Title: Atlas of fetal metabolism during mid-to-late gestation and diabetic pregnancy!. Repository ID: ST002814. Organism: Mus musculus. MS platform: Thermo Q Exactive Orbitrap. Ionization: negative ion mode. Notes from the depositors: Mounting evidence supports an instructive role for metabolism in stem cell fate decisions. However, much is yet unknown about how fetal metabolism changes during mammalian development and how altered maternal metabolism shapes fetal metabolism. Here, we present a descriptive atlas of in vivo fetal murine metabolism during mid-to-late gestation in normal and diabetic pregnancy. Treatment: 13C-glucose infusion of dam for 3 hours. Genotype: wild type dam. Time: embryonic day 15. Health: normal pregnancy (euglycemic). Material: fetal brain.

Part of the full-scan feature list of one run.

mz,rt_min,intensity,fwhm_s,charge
291.8946,16.37,1.0e5,21,-
344.8761,16.37,9.9e4,20,-
372.8923,16.37,8.1e4,20,-
250.9199,16.37,7.0e4,21,2
332.9002,16.37,6.7e4,21,-
283.9058,16.37,4.5e4,21,-
306.9211,16.37,3.5e4,24,-
370.8718,16.37,3.3e4,21,-
500.8125,16.37,3.3e4,17,-
258.9087,16.37,2.9e4,21,-
421.8490,16.37,2.7e4,14,-
606.7787,16.37,2.5e4,27,-
432.8572,16.37,2.2e4,21,-
318.8875,16.37,2.2e4,14,-
474.8306,16.37,2.1e4,14,-
388.8641,16.37,2.1e4,17,-
436.8433,16.37,1.9e4,14,-
524.8291,16.37,1.8e4,21,-
405.8452,16.37,1.4e4,24,-
406.8689,16.37,1.4e4,34,-
356.8841,16.43,9.9e4,20,-
364.8719,16.43,8.8e4,20,-
397.8580,16.43,8.7e4,20,-
303.9017,16.43,8.5e4,17,2
409.8661,16.43,7.9e4,17,-
389.8696,16.43,7.3e4,17,-
417.8543,16.43,7.3e4,17,-
182.9341,16.43,6.8e4,45,-
450.8402,16.43,6.3e4,17,-
311.8905,16.43,6.3e4,20,-
503.8221,16.43,5.7e4,24,-
438.8640,16.43,5.5e4,20,-
373.8846,16.43,4.9e4,17,-
100.9721,16.43,4.4e4,27,-
470.8355,16.43,4.0e4,24,-
384.8750,16.43,3.5e4,17,-
333.8977,16.43,3.4e4,17,-
478.8561,16.43,2.8e4,24,-
320.9024,16.43,2.5e4,14,-
477.8327,16.43,1.7e4,20,-
484.8494,16.48,1.4e5,24,-
348.3867,16.48,7.8e4,17,2
378.8850,16.48,7.6e4,27,-
368.3828,16.48,7.0e4,17,2
495.8337,16.48,7.0e4,20,-
462.8483,16.48,6.8e4,20,-
515.8299,16.48,6.2e4,17,-
523.8182,16.48,5.3e4,20,-
548.8151,16.48,4.8e4,17,-
505.8328,16.48,4.6e4,17,-
100.9790,16.48,4.5e4,38,-
366.8845,16.48,4.5e4,24,-
538.8198,16.48,4.4e4,17,-
652.7898,16.48,4.4e4,17,-
556.8042,16.48,4.4e4,17,-
419.8657,16.48,4.3e4,14,-
609.7874,16.48,4.2e4,24,-
452.8513,16.48,4.1e4,14,-
399.8691,16.48,4.1e4,20,-
485.8371,16.48,4.0e4,14,-
568.8117,16.48,3.6e4,14,-
101.9794,16.48,3.5e4,34,-
386.8798,16.48,3.4e4,21,-
346.8873,16.48,2.9e4,17,-
513.8209,16.48,2.5e4,21,-
651.7788,16.48,2.5e4,21,-
359.8909,16.48,2.0e4,24,-
566.8028,16.48,1.9e4,20,-
930.6881,16.54,2.3e5,17,1
559.8127,16.54,2.2e5,21,-
665.7768,16.54,2.1e5,17,1
546.8234,16.54,1.8e5,21,-
579.8083,16.54,1.8e5,17,1
100.9568,16.54,1.4e5,17,-
685.7719,16.54,1.4e5,14,-
100.9951,16.54,1.2e5,17,-
654.7848,16.54,1.2e5,17,-
632.7897,16.54,1.2e5,14,-
182.8964,16.54,1.1e5,17,-
100.9734,16.54,1.0e5,24,-
401.3688,16.54,9.4e4,21,-
771.7409,16.54,9.4e4,14,-
453.8489,16.54,8.8e4,21,-
738.7545,16.54,8.7e4,14,-
791.7375,16.54,8.4e4,14,-
601.8020,16.54,7.5e4,21,-
696.7747,16.54,6.9e4,10,-
526.8261,16.54,6.9e4,14,-
314.8990,16.54,6.7e4,24,-
908.7050,16.54,6.1e4,21,-
122.9293,16.54,6.1e4,21,-
707.7672,16.54,5.8e4,14,-
844.7206,16.54,5.7e4,14,-
268.9239,16.54,5.6e4,31,-
122.9810,16.54,5.4e4,21,-
802.7391,16.54,5.0e4,17,-
576.7997,16.54,3.7e4,24,-
613.2964,16.54,3.6e4,14,-
560.3145,16.54,3.4e4,14,-
558.8145,16.54,3.4e4,14,-
758.7499,16.54,3.3e4,17,-
100.9904,16.54,3.2e4,21,-
122.9607,16.54,3.0e4,21,-
184.8922,16.54,2.9e4,27,-
440.8846,16.54,2.5e4,31,-
439.8619,16.54,2.5e4,14,-
188.9668,16.54,2.5e4,24,-
295.4046,16.54,2.5e4,21,-
144.9280,16.54,2.2e4,21,-
188.9104,16.54,2.1e4,31,-
277.9240,16.60,1.0e5,31,-
640.7767,16.60,6.8e4,17,1
662.7711,16.60,6.4e4,21,-
746.7448,16.60,6.3e4,17,-
122.9516,16.60,4.4e4,24,-
799.7258,16.60,3.7e4,14,-
715.7509,16.60,3.7e4,17,-
343.8954,16.60,3.4e4,27,-
704.7626,16.60,3.0e4,17,-
188.8679,16.60,2.5e4,17,-
293.9190,16.60,2.4e4,24,-
99.0049,16.60,1.9e4,27,-
399.8827,16.60,1.5e4,17,-
375.8681,16.65,2.1e5,17,-
101.0110,16.65,1.8e5,28,-
840.6974,16.65,1.6e5,14,-
734.7327,16.65,1.1e5,14,-
673.7640,16.65,1.1e5,17,-
620.7816,16.65,1.1e5,17,-
726.7461,16.65,1.0e5,14,-
134.9841,16.65,1.0e5,59,-
946.6610,16.65,9.9e4,14,-
693.7582,16.65,9.4e4,14,1
587.7953,16.65,8.8e4,17,-
100.9876,16.65,8.3e4,31,-
567.7992,16.65,8.2e4,17,-
124.0002,16.65,5.3e4,34,-
237.9314,16.65,5.0e4,31,-
100.9979,16.65,5.0e4,21,-
160.9634,16.65,4.7e4,41,-
779.7283,16.65,4.7e4,17,-
356.9028,16.65,4.6e4,34,-
461.8359,16.65,4.5e4,17,-
187.9542,16.65,4.4e4,21,-
246.9417,16.65,3.8e4,27,-
165.9721,16.65,3.8e4,21,-
409.3554,16.65,3.1e4,17,-
924.6752,16.65,3.1e4,21,-
84.9893,16.65,2.7e4,28,-
253.9264,16.65,2.7e4,31,-
183.0239,16.65,2.6e4,17,-
99.0413,16.65,2.5e4,24,-
336.8996,16.65,2.2e4,27,-
374.8717,16.65,2.0e4,21,-
249.1489,16.65,1.8e4,140,-
460.8416,16.65,1.7e4,70,-
113.0230,16.65,1.6e4,73,-
131.0700,16.65,1.6e4,59,-
628.7689,16.71,2.1e5,17,-
456.8333,16.71,1.9e5,17,-
522.8044,16.71,1.8e5,17,-
96.9868,16.71,1.6e5,24,-
562.7972,16.71,1.0e5,17,-
183.0283,16.71,9.9e4,72,-
100.0002,16.71,9.6e4,31,-
500.8234,16.71,8.8e4,14,-
681.7500,16.71,6.8e4,11,-
122.9311,16.71,6.0e4,17,-
122.9615,16.71,5.2e4,14,-
147.9614,16.71,5.2e4,24,-
178.9743,16.71,4.4e4,34,-
670.7572,16.71,4.3e4,24,-
143.0312,16.71,3.7e4,34,-
228.9567,16.71,3.2e4,14,-
185.0263,16.71,3.1e4,125,-
141.0213,16.71,2.7e4,14,-
363.8591,16.77,1.6e5,14,-
538.7785,16.77,1.5e5,14,-
472.8070,16.77,1.4e5,14,-
182.9550,16.77,7.4e4,86,-
328.8873,16.77,5.3e4,17,-
578.7712,16.77,5.2e4,14,-
312.8746,16.77,5.1e4,17,-
372.8769,16.77,5.0e4,14,-
122.9627,16.77,3.5e4,21,-
81.9896,16.77,2.3e4,34,-
122.9751,16.77,1.6e4,17,-
187.9332,16.83,1.5e5,20,-
178.9328,16.83,1.3e5,20,-
266.9131,16.83,6.2e4,17,-
82.9733,16.83,5.2e4,31,-
344.8611,16.83,4.6e4,17,-
253.9053,16.83,4.1e4,17,-
156.9070,16.83,4.0e4,48,-
146.9854,16.83,2.1e4,14,-
262.8773,16.89,1.8e5,31,-
222.9228,16.89,1.7e5,41,-
426.8067,16.89,1.1e5,14,-
548.7445,16.89,8.2e4,14,-
328.8487,16.89,7.6e4,17,-
388.8510,16.89,7.4e4,17,-
586.7001,16.89,6.6e4,13,-
158.9488,16.89,6.3e4,34,-
306.8667,16.89,6.1e4,20,-
216.9299,16.89,5.4e4,41,-
384.8148,16.89,5.1e4,20,-
138.9457,16.89,5.0e4,27,-
138.9445,16.89,3.6e4,17,-
648.6991,16.89,3.5e4,38,-
182.9464,16.89,2.8e4,69,-
398.7909,16.94,1.8e5,45,-
161.9562,16.94,1.8e5,34,-
404.8248,16.94,1.5e5,20,-
442.7809,16.94,1.3e5,45,-
244.9309,16.94,1.0e5,34,-
564.7183,16.94,9.6e4,17,-
269.8795,16.94,6.2e4,24,-
466.7604,16.94,6.0e4,13,-
602.6740,16.94,5.5e4,14,-
520.7283,16.94,4.6e4,14,-
444.7788,16.94,4.1e4,38,-
180.9510,16.94,4.0e4,17,-
116.9481,16.94,3.9e4,31,-
360.8354,16.94,3.9e4,31,-
664.6744,16.94,3.3e4,42,-
184.8919,16.94,2.8e4,42,-
166.9352,16.94,2.8e4,17,-
134.9242,16.94,2.4e4,59,-
238.8969,17.00,2.1e5,27,-
480.7362,17.00,1.9e5,52,-
72.9847,17.00,1.0e5,38,-
161.0017,17.00,1.0e5,38,-
203.9072,17.00,8.7e4,27,-
160.8930,17.00,8.0e4,38,-
482.7343,17.00,7.6e4,48,-
116.9669,17.00,7.3e4,27,-
580.6932,17.00,7.1e4,52,-
116.9632,17.00,7.0e4,62,-
116.9519,17.00,7.0e4,17,-
160.9404,17.00,7.0e4,14,-
284.8849,17.00,6.5e4,27,-
504.7808,17.00,6.2e4,34,-
400.7889,17.00,5.4e4,38,-
198.8283,17.00,5.2e4,31,-
376.8090,17.00,4.9e4,24,-
72.9738,17.00,4.5e4,20,-
182.9958,17.00,4.4e4,65,-
138.9221,17.00,3.9e4,38,-
236.7618,17.00,3.7e4,28,-
224.8825,17.00,3.0e4,27,-
182.8639,17.00,2.9e4,31,-
604.7369,17.00,2.9e4,31,-
406.8228,17.00,2.9e4,38,-
160.9757,17.00,2.6e4,38,-
182.9797,17.00,2.5e4,90,-
682.6458,17.00,2.4e4,55,-
95.9589,17.00,2.4e4,34,-
720.6019,17.00,2.1e4,45,-
862.5234,17.00,1.9e4,45,-
116.9711,17.05,2.2e5,20,-
116.9540,17.05,1.8e5,38,-
414.7648,17.05,1.8e5,45,-
360.7964,17.05,1.8e5,27,-
97.9824,17.05,1.7e5,31,-
116.9533,17.05,1.6e5,31,-
520.7542,17.05,1.3e5,45,-
382.8430,17.05,1.1e5,31,-
422.7968,17.05,1.1e5,27,-
285.8534,17.05,9.5e4,27,-
116.9402,17.05,9.4e4,14,-
116.9749,17.05,8.4e4,27,-
232.9043,17.05,8.1e4,31,-
98.9471,17.05,7.6e4,17,-
72.9613,17.05,7.3e4,38,-
301.8273,17.05,7.0e4,20,-
460.7528,17.05,6.9e4,34,-
116.9503,17.05,6.7e4,38,-
620.7107,17.05,6.0e4,52,-
100.9632,17.05,5.7e4,34,-
236.9560,17.05,5.6e4,20,-
198.8729,17.05,5.5e4,31,-
154.9646,17.05,5.4e4,27,-
72.9705,17.05,5.4e4,35,-
618.6475,17.05,4.1e4,55,-
196.9248,17.05,3.7e4,31,-
536.7023,17.05,3.5e4,45,-
219.8813,17.05,3.5e4,20,-
634.6214,17.05,3.5e4,52,-
244.8924,17.05,3.3e4,20,-
182.9092,17.05,3.2e4,20,-
160.9200,17.05,3.1e4,28,-
72.9599,17.05,3.1e4,34,-
220.8506,17.05,3.0e4,28,-
384.8409,17.05,3.0e4,27,-
280.8494,17.05,2.9e4,20,-
341.8195,17.05,2.9e4,17,-
96.0093,17.05,2.8e4,38,-
698.6207,17.05,2.8e4,31,-
140.0180,17.05,2.2e4,34,-
144.9530,17.05,2.2e4,34,-
118.9219,17.05,2.2e4,24,-
95.9742,17.05,2.1e4,34,-
820.5582,17.05,2.1e4,24,-
120.9604,17.05,2.0e4,20,-
218.9130,17.11,2.2e5,27,-
294.8249,17.11,2.1e5,20,-
177.9302,17.11,1.9e5,27,-
141.9722,17.11,1.9e5,34,-
458.7549,17.11,1.9e5,38,-
242.8943,17.11,1.7e5,27,-
496.7102,17.11,1.5e5,55,-
115.9742,17.11,1.4e5,27,-
536.7281,17.11,1.3e5,24,-
376.7703,17.11,1.3e5,24,-
256.8692,17.11,1.2e5,24,-
172.9159,17.11,1.1e5,98,-
240.8566,17.11,1.1e5,20,-
360.8610,17.11,1.0e5,27,-
400.8146,17.11,9.9e4,24,-
156.9383,17.11,9.8e4,91,-
134.9687,17.11,9.3e4,38,-
174.9228,17.11,7.4e4,24,-
476.7265,17.11,7.2e4,20,-
498.7725,17.11,6.7e4,17,-
416.7626,17.11,6.6e4,31,-
194.9481,17.11,6.6e4,73,-
636.6843,17.11,6.6e4,20,-
119.0002,17.11,6.0e4,34,-
514.6814,17.11,5.2e4,24,-
522.7524,17.11,5.0e4,31,-
97.9635,17.11,4.5e4,31,-
340.8126,17.11,4.5e4,17,-
696.6220,17.11,4.4e4,48,-
138.8978,17.11,3.9e4,27,-
432.7363,17.11,3.9e4,17,-
82.9733,17.11,3.6e4,17,-
179.9283,17.11,3.5e4,20,-
392.7831,17.11,3.5e4,17,-
163.9354,17.11,3.5e4,38,-
130.9738,17.11,3.2e4,42,-
106.9924,17.11,3.1e4,34,-
660.6644,17.11,3.1e4,52,-
676.6383,17.11,3.0e4,17,-
240.8951,17.11,2.9e4,27,-
158.9104,17.11,2.7e4,17,-
598.7274,17.11,2.7e4,31,-
569.7005,17.11,2.6e4,41,-
118.9907,17.11,2.6e4,28,-
566.6966,17.11,2.2e4,28,-
492.7583,17.11,1.6e4,38,-
756.5586,17.11,1.5e4,38,-
474.7285,17.17,1.6e5,24,-
116.9625,17.17,1.6e5,34,-
596.6666,17.17,8.7e4,52,-
430.7385,17.17,8.4e4,28,-
160.9693,17.17,8.2e4,28,-
512.6837,17.17,8.1e4,52,-
160.9252,17.17,8.0e4,45,-
159.0052,17.17,7.6e4,41,-
72.9749,17.17,7.6e4,34,-
658.6662,17.17,7.6e4,52,-
160.9551,17.17,7.5e4,24,-
198.9782,17.17,7.5e4,27,-
160.9414,17.17,7.0e4,31,-
116.9766,17.17,7.0e4,20,-
160.9543,17.17,6.8e4,31,-
498.7083,17.17,6.8e4,59,-
574.6843,17.17,6.1e4,20,-
538.7264,17.17,5.8e4,24,-
179.9095,17.17,4.9e4,24,-
266.0101,17.17,4.8e4,45,-
159.9641,17.17,4.6e4,31,-
674.6399,17.17,4.6e4,17,-
150.9581,17.17,4.5e4,48,-
202.9169,17.17,4.4e4,69,-
642.6924,17.17,4.4e4,55,-
582.6911,17.17,4.4e4,52,-
154.8930,17.17,4.2e4,24,-
202.9004,17.17,4.2e4,24,-
176.9375,17.17,4.1e4,38,-
154.9348,17.17,3.8e4,24,-
141.9534,17.17,3.6e4,24,-
598.6647,17.17,3.6e4,52,-
638.6822,17.17,3.5e4,17,-
114.9788,17.17,3.3e4,27,-
138.9572,17.17,3.3e4,34,-
576.6825,17.17,3.1e4,20,-
115.0153,17.17,2.8e4,41,-
720.6665,17.17,2.7e4,24,-
612.6397,17.17,2.6e4,52,-
125.9585,17.17,2.5e4,62,-
619.6785,17.17,2.5e4,48,-
150.9457,17.17,2.4e4,38,-
577.6873,17.17,2.4e4,45,-
218.9189,17.17,2.4e4,17,-
544.7343,17.17,2.4e4,42,-
678.6409,17.17,2.3e4,42,-
856.5147,17.17,2.3e4,31,-
139.9919,17.17,2.1e4,32,-
95.0037,17.17,2.1e4,209,-
